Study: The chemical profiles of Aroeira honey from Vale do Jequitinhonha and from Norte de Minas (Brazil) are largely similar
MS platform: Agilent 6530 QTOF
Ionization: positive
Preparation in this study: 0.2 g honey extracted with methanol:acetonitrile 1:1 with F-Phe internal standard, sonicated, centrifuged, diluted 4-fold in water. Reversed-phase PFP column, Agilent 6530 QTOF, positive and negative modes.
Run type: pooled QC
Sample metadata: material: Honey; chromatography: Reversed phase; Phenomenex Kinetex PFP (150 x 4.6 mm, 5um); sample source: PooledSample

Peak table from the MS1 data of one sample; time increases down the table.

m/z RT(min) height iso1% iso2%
185.115 12.09 4.4e3 - -
141.090 12.09 1.2e3 - -
244.941 12.09 1.7e3 - -
345.153 12.09 1.2e3 - -
113.963 12.10 3.6e3 - -
184.985 12.10 2.1e3 - -
197.078 12.10 2.0e3 - -
182.961 12.10 2.0e3 - -
237.002 12.10 1.9e3 - -
150.113 12.10 1.8e3 - -
122.965 12.10 1.8e3 - -
285.114 12.10 1.6e3 - -
139.963 12.10 1.6e3 - -
133.926 12.10 1.6e3 - -
342.166 12.10 1.5e3 - -
101.964 12.10 1.5e3 - -
145.953 12.10 1.3e3 - -
193.928 12.10 1.2e3 - -
223.064 12.10 1.2e3 - -
227.126 12.10 1.2e3 - -
141.019 12.10 1.2e3 - -
100.956 12.11 2.5e3 - -
100.931 12.11 1.6e3 - -
137.964 12.11 1.4e3 - -
161.534 12.12 2.8e3 - -
205.084 12.12 2.8e3 - -
223.096 12.12 1.5e3 - -
113.058 12.12 1.5e3 - -
153.090 12.12 1.4e3 - -
115.957 12.12 1.3e3 - -
239.089 12.12 1.1e3 - -
137.133 12.12 1.1e3 - -
335.104 12.13 2.8e3 - -
330.123 12.13 2.5e3 - -
371.165 12.13 1.4e3 - -
109.076 12.13 1.3e3 - -
109.101 12.13 1.2e3 - -
